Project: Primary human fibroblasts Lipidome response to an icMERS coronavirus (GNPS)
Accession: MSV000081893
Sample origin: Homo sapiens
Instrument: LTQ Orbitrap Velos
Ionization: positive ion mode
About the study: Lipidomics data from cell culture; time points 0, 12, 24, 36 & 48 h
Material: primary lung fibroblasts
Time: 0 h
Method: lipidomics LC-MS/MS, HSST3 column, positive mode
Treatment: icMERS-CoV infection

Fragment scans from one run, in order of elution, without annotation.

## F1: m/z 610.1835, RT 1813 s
(355.069, 100)
(285.009, 27)
(221.084, 24)
(299.061, 22)
(239.094, 16)
(149.044, 16)
(311.294, 14)
(281.051, 11)
(415.035, 11)
(400.984, 10)
(418.994, 7)
(167.055, 5)
(344.976, 4)
(266.998, 3)
(225.042, 3)
(489.054, 2)

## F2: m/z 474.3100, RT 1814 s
(362.187, 100)
(418.251, 39)
(195.137, 30)
(325.309, 27)
(306.124, 10)
(474.317, 5)
(109.101, 2)

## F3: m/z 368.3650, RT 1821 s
(340.401, 100)
(350.363, 27)
(351.273, 9)
(327.273, 4)
(323.377, 3)
(341.231, 3)
(308.303, 2)
(309.271, 2)
(284.301, 2)

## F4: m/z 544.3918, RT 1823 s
(526.490, 100)
(527.373, 72)
(509.436, 46)
(484.254, 43)
(383.346, 36)
(485.358, 35)
(488.360, 33)
(457.413, 25)
(227.238, 25)
(486.291, 23)
(501.273, 16)
(508.531, 15)
(525.465, 15)
(459.281, 14)
(412.297, 13)
(535.991, 13)
(481.509, 12)
(355.299, 12)
(371.308, 11)
(512.356, 11)
(424.453, 9)
(500.006, 9)

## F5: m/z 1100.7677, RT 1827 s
(227.185, 100)
(1083.929, 38)
(359.274, 11)
(1082.958, 8)
(487.435, 4)
(531.482, 3)
(575.624, 2)
(287.262, 2)
(227.982, 2)
(399.397, 2)

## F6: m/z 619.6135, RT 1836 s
(310.315, 100)
(601.578, 95)
(559.516, 41)
(602.470, 26)
(545.430, 23)
(557.519, 17)
(583.540, 16)
(521.550, 14)
(507.491, 14)
(561.477, 13)
(431.461, 11)
(543.471, 11)
(531.805, 10)
(461.363, 9)
(547.426, 9)
(584.556, 9)
(562.389, 9)
(489.737, 9)
(456.503, 8)
(534.314, 7)
(353.374, 7)
(589.477, 7)

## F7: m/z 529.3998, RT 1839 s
(511.479, 100)
(469.290, 40)
(512.401, 23)
(487.259, 20)
(471.490, 17)
(493.515, 12)
(473.477, 10)
(323.331, 9)
(449.375, 9)
(441.430, 8)
(339.249, 8)
(399.266, 8)
(494.394, 7)
(325.341, 7)
(367.137, 7)
(403.374, 6)
(485.428, 6)
(520.504, 6)
(467.257, 6)
(443.842, 6)
(457.742, 5)
(343.387, 5)

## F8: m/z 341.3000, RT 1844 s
(285.315, 100)
(267.300, 55)
(109.098, 21)
(97.111, 21)
(323.319, 19)
(95.098, 19)
(123.156, 16)
(111.128, 15)
(249.293, 13)
(137.140, 12)
(81.097, 10)
(83.084, 8)
(151.142, 8)
(85.107, 5)
(165.123, 5)
(296.360, 4)
(125.099, 4)
(153.136, 4)
(286.212, 3)
(299.312, 2)
(281.239, 2)
(209.215, 2)

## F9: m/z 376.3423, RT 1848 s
(359.251, 100)
(358.252, 55)
(341.229, 30)
(316.162, 17)
(318.176, 14)
(313.260, 13)
(317.087, 12)
(334.206, 11)
(360.127, 10)
(156.965, 9)
(340.365, 9)
(249.278, 8)
(151.147, 7)
(265.106, 7)
(99.097, 7)
(168.980, 7)
(299.307, 7)
(276.216, 6)
(320.278, 6)
(323.243, 6)
(165.098, 6)
(348.392, 6)

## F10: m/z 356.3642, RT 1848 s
(338.341, 100)
(295.299, 86)
(286.009, 52)
(285.009, 19)
(282.315, 16)
(287.006, 15)
(310.346, 12)
(324.324, 10)
(325.328, 9)
(296.329, 9)
(100.075, 8)
(95.085, 5)
(268.300, 4)
(106.891, 4)
(109.101, 3)
(267.998, 3)
(111.117, 3)
(97.101, 3)
(253.131, 2)
(202.206, 2)
(121.100, 2)
(214.767, 2)

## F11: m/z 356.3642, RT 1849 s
(338.382, 100)
(295.360, 36)
(339.353, 20)
(296.301, 12)
(282.253, 4)
(268.122, 4)
(269.159, 4)
(297.301, 4)
(300.356, 4)
(312.949, 3)
(283.293, 3)
(227.141, 2)
(279.109, 2)

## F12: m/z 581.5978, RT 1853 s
(298.318, 100)
(284.302, 19)
(581.589, 11)
(563.426, 8)
(525.399, 6)
(564.554, 6)
(299.185, 3)
(521.524, 3)
(523.494, 3)
(526.290, 2)

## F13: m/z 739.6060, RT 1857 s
(703.623, 100)
(721.636, 33)
(455.296, 25)
(665.707, 13)
(681.651, 12)
(722.614, 12)
(663.247, 11)
(680.721, 11)
(679.494, 10)
(730.869, 7)
(399.404, 7)
(645.661, 7)
(654.538, 7)
(641.865, 7)
(639.500, 6)
(651.408, 5)
(381.236, 5)
(727.828, 5)
(549.280, 5)
(547.451, 4)
(456.271, 4)
(707.816, 4)

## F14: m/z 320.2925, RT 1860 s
(302.189, 100)
(303.194, 36)
(221.270, 14)
(210.995, 13)
(274.255, 11)
(275.203, 10)
(194.197, 10)
(278.180, 10)
(233.273, 9)
(152.169, 9)
(311.807, 8)
(283.214, 8)
(285.250, 7)
(193.246, 7)
(164.969, 7)
(257.178, 6)
(99.063, 6)
(137.149, 5)
(293.121, 5)
(311.080, 4)
(181.014, 4)
(191.139, 4)

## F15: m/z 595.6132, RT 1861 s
(298.320, 100)
(577.507, 16)
(578.445, 11)
(537.404, 7)
(535.345, 7)
(507.253, 4)
(519.375, 4)
(521.468, 4)
(409.468, 3)
(550.759, 3)
(579.278, 3)
(536.236, 3)
(299.141, 2)
(449.348, 2)
(559.934, 2)

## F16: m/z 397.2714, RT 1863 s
(379.345, 100)
(323.258, 40)
(337.340, 22)
(361.360, 15)
(297.334, 14)
(351.389, 13)
(338.309, 13)
(309.328, 10)
(369.441, 10)
(353.381, 9)
(151.188, 8)
(380.397, 8)
(339.350, 8)
(235.249, 7)
(207.237, 7)
(341.347, 7)
(191.200, 7)
(109.131, 7)
(271.287, 6)
(152.119, 6)
(249.296, 6)
(138.154, 6)

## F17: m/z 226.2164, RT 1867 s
(167.192, 100)
(166.111, 57)
(208.192, 55)
(150.177, 19)
(209.248, 10)
(123.140, 8)
(122.163, 6)
(180.217, 5)
(191.240, 4)
(140.152, 3)
(181.152, 3)

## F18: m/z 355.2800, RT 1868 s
(299.163, 100)
(285.009, 69)
(233.153, 64)
(324.325, 27)
(177.090, 13)
(149.059, 10)
(266.998, 8)
(338.341, 5)
(95.086, 5)
(109.101, 5)
(123.116, 4)
(267.120, 4)
(97.101, 3)
(312.324, 3)
(113.023, 3)
(223.094, 3)
(111.117, 2)
(337.122, 2)
(243.102, 2)
(336.326, 2)
(313.331, 2)
(337.330, 2)

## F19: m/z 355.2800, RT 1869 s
(243.122, 100)
(337.324, 46)
(299.171, 45)
(130.968, 28)
(267.051, 18)
(233.224, 14)
(324.294, 14)
(113.120, 12)
(338.325, 11)
(281.243, 10)
(295.242, 10)
(309.379, 8)
(336.395, 6)
(297.232, 6)
(319.259, 6)
(267.933, 4)
(327.093, 4)
(282.347, 4)
(239.197, 4)
(323.211, 4)
(251.188, 3)
(229.127, 3)

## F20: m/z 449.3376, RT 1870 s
(431.402, 100)
(391.311, 20)
(393.149, 16)
(389.392, 15)
(432.279, 14)
(433.155, 13)
(413.384, 12)
(403.428, 9)
(361.325, 6)
(404.282, 5)
(414.184, 5)
(363.254, 5)
(421.406, 5)
(123.094, 5)
(375.132, 5)
(349.330, 5)
(417.504, 4)
(405.303, 3)
(335.358, 3)
(207.204, 3)
(407.380, 3)
(305.330, 3)

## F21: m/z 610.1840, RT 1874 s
(355.069, 100)
(285.009, 28)
(221.084, 24)
(299.061, 21)
(239.094, 15)
(149.044, 15)
(281.050, 11)
(415.035, 11)
(400.984, 10)
(418.994, 8)
(344.975, 5)
(167.055, 5)
(266.998, 3)
(324.228, 3)
(489.054, 3)
(225.042, 3)
(342.238, 2)

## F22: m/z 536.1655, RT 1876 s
(299.061, 100)
(149.044, 59)
(281.050, 55)
(344.975, 33)
(167.055, 20)
(415.035, 19)
(359.027, 14)
(221.083, 10)
(223.063, 8)
(239.094, 8)
(225.042, 8)
(341.017, 7)
(326.965, 7)
(147.065, 3)
(355.069, 2)

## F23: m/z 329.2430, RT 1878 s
(311.264, 100)
(252.985, 51)
(255.301, 16)
(251.144, 14)
(183.125, 13)
(285.295, 12)
(298.298, 11)
(269.232, 10)
(283.296, 10)
(312.368, 9)
(301.357, 7)
(254.248, 6)
(273.201, 6)
(123.127, 6)
(265.266, 6)
(241.277, 6)
(213.152, 5)
(137.123, 5)
(245.251, 4)
(271.306, 4)
(220.273, 4)
(181.141, 4)

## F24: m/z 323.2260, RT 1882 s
(305.351, 100)
(277.349, 15)
(265.282, 14)
(263.263, 13)
(239.304, 11)
(235.236, 10)
(197.222, 9)
(123.167, 8)
(281.319, 7)
(306.334, 7)
(209.103, 6)
(291.361, 6)
(183.235, 5)
(148.133, 5)
(266.288, 5)
(279.256, 5)
(286.811, 4)
(220.211, 4)
(199.193, 4)
(238.291, 4)
(267.291, 3)
(191.232, 3)

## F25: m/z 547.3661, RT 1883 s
(529.510, 100)
(530.452, 61)
(515.589, 29)
(528.559, 19)
(489.510, 17)
(487.396, 16)
(503.400, 11)
(459.414, 9)
(511.601, 8)
(473.375, 7)
(513.277, 7)
(538.472, 6)
(488.512, 6)
(445.493, 6)
(505.617, 6)
(429.444, 5)
(491.477, 5)
(263.034, 5)
(471.403, 5)
(462.424, 5)
(512.436, 4)
(339.353, 4)

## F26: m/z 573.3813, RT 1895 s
(555.484, 100)
(515.523, 29)
(556.465, 28)
(554.514, 17)
(513.463, 16)
(499.442, 10)
(537.428, 10)
(538.669, 9)
(527.545, 9)
(443.389, 9)
(564.268, 8)
(440.493, 7)
(488.386, 7)
(541.716, 6)
(514.813, 6)
(355.403, 6)
(425.434, 5)
(435.489, 5)
(255.233, 5)
(323.389, 5)
(441.329, 5)
(509.926, 5)

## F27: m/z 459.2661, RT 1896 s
(403.202, 100)
(347.140, 40)
(247.106, 11)
(459.263, 10)
(246.102, 8)
(291.077, 6)
(248.111, 3)
(175.028, 2)

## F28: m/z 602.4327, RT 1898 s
(584.503, 100)
(585.569, 93)
(515.440, 64)
(567.456, 19)
(583.715, 19)
(542.676, 15)
(544.555, 15)
(517.373, 11)
(566.540, 10)
(539.198, 9)
(516.212, 8)
(574.673, 8)
(570.762, 8)
(593.194, 7)
(470.468, 7)
(555.579, 7)
(529.752, 7)
(546.412, 7)
(525.359, 6)
(594.262, 6)
(464.444, 5)
(471.541, 5)

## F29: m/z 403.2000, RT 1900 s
(347.200, 100)
(385.320, 19)
(329.204, 11)
(384.460, 10)
(366.397, 4)
(348.053, 4)
(283.307, 3)
(291.187, 3)
(386.347, 2)

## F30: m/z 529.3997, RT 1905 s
(473.280, 100)
(417.217, 98)
(267.114, 20)
(211.051, 9)
(361.155, 7)

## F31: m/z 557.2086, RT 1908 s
(540.257, 100)
(539.644, 39)
(340.090, 11)
(183.162, 11)
(538.617, 7)
(548.830, 4)
(497.411, 3)
(371.305, 2)

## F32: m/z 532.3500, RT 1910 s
(514.411, 100)
(515.483, 89)
(476.411, 61)
(472.223, 48)
(497.437, 30)
(475.303, 24)
(474.210, 16)
(447.232, 13)
(473.088, 13)
(496.351, 13)
(469.485, 11)
(444.371, 8)
(448.390, 7)
(489.271, 7)
(371.288, 7)
(420.211, 7)
(391.335, 6)
(270.338, 6)
(486.424, 6)
(389.277, 6)
(414.412, 5)
(470.196, 5)

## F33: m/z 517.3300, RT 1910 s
(405.208, 100)
(404.205, 57)
(461.271, 34)
(349.145, 20)
(348.143, 20)
(227.200, 14)
(403.202, 8)
(460.268, 8)
(347.140, 6)
(517.333, 4)
(292.081, 2)

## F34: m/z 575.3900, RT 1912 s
(557.363, 100)
(516.398, 90)
(517.419, 34)
(515.412, 33)
(558.323, 30)
(463.484, 19)
(499.467, 11)
(566.991, 10)
(539.475, 10)
(443.224, 9)
(529.600, 8)
(445.386, 8)
(501.303, 7)
(559.441, 7)
(417.300, 6)
(530.702, 6)
(435.451, 6)
(369.266, 6)
(421.401, 6)
(457.430, 6)
(503.590, 6)
(429.222, 6)

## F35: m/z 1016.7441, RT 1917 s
(227.158, 100)
(999.865, 13)
(359.272, 8)
(271.221, 7)
(255.294, 5)
(228.219, 3)
(998.664, 3)
(931.724, 2)

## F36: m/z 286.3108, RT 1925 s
(268.248, 100)
(269.230, 51)
(177.128, 24)
(226.244, 9)
(244.228, 7)
(251.283, 6)
(245.167, 6)
(225.040, 4)
(254.177, 4)
(242.116, 4)
(222.989, 3)
(143.047, 2)
(250.302, 2)
(217.222, 2)
(167.123, 2)
(140.091, 2)

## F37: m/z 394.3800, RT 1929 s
(376.372, 100)
(377.325, 50)
(336.356, 25)
(281.310, 22)
(282.285, 14)
(149.093, 13)
(151.043, 13)
(335.333, 12)
(358.384, 12)
(334.388, 10)
(359.430, 10)
(366.445, 9)
(280.237, 9)
(362.394, 9)
(264.207, 9)
(307.288, 8)
(150.064, 8)
(348.343, 7)
(114.115, 7)
(337.169, 6)
(113.128, 6)
(332.196, 6)

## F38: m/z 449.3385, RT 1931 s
(431.396, 100)
(432.343, 17)
(389.364, 15)
(433.279, 11)
(391.436, 10)
(393.286, 9)
(375.364, 8)
(413.403, 8)
(392.672, 6)
(403.381, 6)
(430.365, 5)
(417.482, 4)
(376.257, 4)
(337.234, 3)
(279.199, 3)
(181.150, 3)
(405.354, 3)
(364.018, 3)
(195.219, 3)
(407.445, 2)
(165.166, 2)
(291.204, 2)

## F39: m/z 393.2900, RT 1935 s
(281.147, 100)
(375.348, 74)
(280.114, 70)
(148.959, 69)
(149.964, 55)
(151.027, 43)
(335.275, 35)
(113.117, 26)
(262.099, 19)
(263.101, 18)
(376.272, 17)
(279.046, 13)
(167.995, 12)
(167.013, 11)
(71.082, 10)
(169.057, 10)
(333.333, 10)
(357.438, 9)
(261.086, 9)
(337.349, 5)
(349.406, 4)
(351.436, 4)

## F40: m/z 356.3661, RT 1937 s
(338.309, 100)
(339.225, 46)
(295.349, 24)
(311.314, 11)
(282.339, 8)
(296.304, 7)
(310.338, 7)
(268.985, 7)
(297.183, 6)
(321.376, 5)
(243.256, 5)
(268.119, 5)
(320.221, 4)
(169.095, 3)
(242.228, 3)
(177.108, 3)
(325.367, 2)
(197.078, 2)
(340.051, 2)
(299.053, 2)
(231.111, 2)
(90.063, 2)

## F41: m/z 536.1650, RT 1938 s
(299.061, 100)
(281.050, 55)
(149.044, 47)
(415.035, 45)
(344.975, 20)
(167.055, 16)
(359.028, 15)
(221.083, 10)
(223.063, 10)
(341.017, 8)
(239.094, 7)
(326.965, 4)
(225.042, 4)
(104.107, 4)
(503.105, 3)
(147.065, 3)
(355.069, 2)

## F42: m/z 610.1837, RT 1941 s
(355.069, 100)
(285.009, 36)
(221.083, 28)
(299.061, 26)
(149.044, 19)
(239.094, 19)
(281.050, 14)
(400.983, 12)
(415.035, 11)
(418.994, 9)
(344.975, 6)
(167.055, 6)
(266.998, 4)
(225.042, 3)

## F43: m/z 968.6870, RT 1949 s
(227.156, 100)
(951.810, 18)
(594.235, 18)
(487.382, 5)
(227.814, 5)
(950.998, 5)
(359.240, 4)
(595.199, 3)
(531.544, 3)
(271.183, 3)

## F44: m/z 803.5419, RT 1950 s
(413.281, 100)
(785.653, 11)
(786.639, 7)
(618.817, 3)
(743.568, 3)
(659.870, 3)
(662.784, 3)
(730.726, 2)

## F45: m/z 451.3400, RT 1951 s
(433.453, 100)
(392.370, 21)
(391.381, 18)
(434.449, 9)
(415.487, 7)
(393.382, 7)
(407.322, 7)
(405.472, 6)
(337.369, 6)
(377.333, 5)
(409.479, 4)
(410.401, 3)
(366.169, 3)
(153.175, 3)
(169.116, 3)
(279.299, 3)
(365.296, 3)
(319.250, 3)
(201.235, 2)
(442.970, 2)
(183.200, 2)
(137.120, 2)

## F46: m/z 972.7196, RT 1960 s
(227.208, 100)
(955.866, 11)
(359.432, 7)
(271.193, 6)
(228.217, 5)
(955.127, 2)

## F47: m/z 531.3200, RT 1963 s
(475.313, 100)
(419.267, 8)
(475.922, 5)
(513.495, 5)

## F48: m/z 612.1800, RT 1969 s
(285.009, 100)
(357.066, 92)
(287.006, 78)
(149.044, 77)
(221.083, 57)
(355.069, 56)
(239.094, 51)
(299.061, 46)
(301.058, 42)
(286.009, 41)
(402.982, 36)
(356.070, 33)
(167.055, 26)
(300.061, 24)
(281.050, 24)
(420.992, 23)
(223.080, 23)
(283.047, 22)
(222.085, 19)
(241.091, 18)
(346.973, 17)
(151.041, 15)

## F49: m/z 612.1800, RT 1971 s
(357.098, 100)
(355.083, 61)
(356.171, 41)
(594.570, 12)
(595.476, 11)
(579.193, 8)
(373.159, 5)
(281.091, 5)
(371.107, 5)
(221.098, 4)
(593.667, 4)
(283.040, 3)
(223.052, 3)
(282.079, 3)
(269.088, 3)
(222.073, 2)
(358.035, 2)

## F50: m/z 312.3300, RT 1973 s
(312.325, 100)
(312.361, 43)
(311.315, 13)
(311.292, 7)
(312.255, 1)
(312.220, 1)
(312.238, 1)
(312.186, 1)
(312.151, 1)
(312.206, 1)
(312.118, 1)
(312.175, 1)

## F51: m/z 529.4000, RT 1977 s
(512.517, 100)
(511.420, 63)
(473.468, 36)
(292.247, 35)
(487.335, 31)
(469.186, 19)
(399.130, 14)
(520.631, 11)
(471.350, 11)
(447.653, 10)
(485.463, 10)
(494.401, 9)
(436.748, 8)
(417.350, 7)
(339.240, 7)
(453.374, 7)
(513.205, 6)
(500.929, 6)
(445.391, 6)
(281.259, 6)
(493.382, 6)
(371.186, 6)

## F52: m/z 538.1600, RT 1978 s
(104.107, 100)
(301.058, 65)
(299.061, 51)
(149.044, 51)
(417.034, 34)
(283.048, 32)
(281.050, 29)
(184.073, 26)
(300.061, 26)
(346.973, 23)
(167.055, 17)
(151.041, 14)
(361.025, 13)
(282.051, 13)
(419.851, 11)
(344.975, 9)
(167.979, 9)
(221.083, 8)
(150.044, 7)
(322.914, 7)
(345.976, 6)
(478.864, 6)

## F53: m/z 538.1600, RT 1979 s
(521.176, 100)
(505.165, 35)
(283.060, 9)
(281.061, 7)
(519.676, 5)
(521.899, 4)
(282.098, 3)

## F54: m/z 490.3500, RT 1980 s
(324.327, 100)
(133.084, 36)
(123.081, 35)
(240.267, 33)
(219.137, 32)
(305.168, 30)
(484.678, 26)
(448.675, 26)
(186.904, 26)
(245.305, 26)
(109.099, 25)
(311.138, 24)
(152.823, 24)
(191.181, 23)
(126.988, 20)

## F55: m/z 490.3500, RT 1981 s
(473.362, 100)
(472.468, 40)
(455.305, 28)
(329.203, 14)
(273.109, 12)
(430.461, 6)
(432.516, 5)
(434.397, 4)
(151.161, 4)
(405.080, 4)
(371.251, 4)
(406.330, 3)
(431.405, 3)
(481.847, 3)
(437.298, 2)
(414.177, 2)
(444.458, 2)
(417.675, 2)
(427.091, 2)

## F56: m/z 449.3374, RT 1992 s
(431.432, 100)
(389.465, 18)
(413.473, 12)
(391.364, 11)
(417.404, 7)
(375.408, 6)
(433.252, 6)
(333.383, 5)
(405.304, 4)
(123.116, 4)
(393.363, 4)
(151.199, 3)
(321.282, 3)
(337.378, 3)
(361.424, 3)
(373.325, 2)
(376.442, 2)
(421.494, 2)
(109.126, 2)
(293.273, 2)
(165.217, 2)
(323.232, 2)

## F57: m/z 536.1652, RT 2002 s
(299.061, 100)
(281.050, 54)
(149.044, 52)
(415.035, 37)
(344.975, 24)
(167.055, 16)
(359.027, 15)
(221.083, 10)
(223.063, 9)
(341.017, 7)
(239.094, 7)
(326.964, 5)
(225.042, 5)
(104.107, 3)
(355.069, 3)
(147.065, 2)

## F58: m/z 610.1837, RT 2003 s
(355.069, 100)
(285.009, 28)
(221.083, 23)
(299.061, 21)
(239.094, 16)
(149.044, 15)
(281.050, 12)
(400.984, 10)
(415.035, 10)
(418.994, 8)
(167.055, 5)
(344.975, 5)
(225.042, 3)
(489.054, 3)
(266.998, 3)

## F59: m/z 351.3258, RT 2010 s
(183.137, 100)
(137.132, 91)
(123.117, 63)
(109.101, 58)
(351.322, 57)
(333.315, 54)
(95.085, 47)
(113.060, 41)
(141.091, 37)
(97.101, 34)
(151.148, 32)
(165.127, 26)
(111.117, 25)
(207.174, 22)
(249.221, 20)
(165.163, 20)
(179.179, 20)
(197.153, 19)
(179.143, 18)
(151.111, 16)
(193.158, 16)
(221.190, 16)

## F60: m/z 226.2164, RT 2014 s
(166.121, 100)
(150.189, 46)
(209.142, 45)
(208.155, 42)
(100.107, 31)
(86.073, 31)
(141.164, 22)
(184.183, 14)
(168.215, 13)
(192.148, 8)
(136.164, 8)
(194.114, 8)
(165.144, 6)
(127.061, 6)
(149.134, 6)
(198.240, 5)
(140.181, 5)
(138.031, 4)
(190.232, 4)
(126.127, 3)
(170.189, 3)
(151.023, 3)

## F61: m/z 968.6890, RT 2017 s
(227.200, 100)
(283.262, 17)
(171.137, 16)
(199.168, 3)
(255.231, 3)
(111.044, 3)

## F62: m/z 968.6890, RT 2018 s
(227.136, 100)
(283.285, 28)
(951.708, 14)
(227.941, 5)
(951.019, 4)
(749.773, 4)
(255.301, 4)
(883.444, 4)
(881.659, 4)
(909.813, 3)
(926.650, 3)
(925.583, 3)
(748.732, 3)
(899.816, 3)
(359.118, 3)
(861.620, 3)
(199.169, 2)
(952.768, 2)
(933.766, 2)
(884.452, 2)
(910.899, 2)
(680.400, 2)

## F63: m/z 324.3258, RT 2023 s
(307.278, 100)
(324.329, 64)
(289.232, 52)
(308.314, 37)
(290.332, 15)
(149.152, 9)
(265.114, 7)
(109.144, 6)
(269.192, 6)
(293.313, 5)
(134.997, 5)
(283.328, 5)
(205.199, 5)
(163.062, 4)
(267.309, 4)
(177.208, 4)
(137.070, 4)
(207.171, 4)
(191.122, 4)
(219.237, 4)
(153.129, 3)
(225.033, 3)
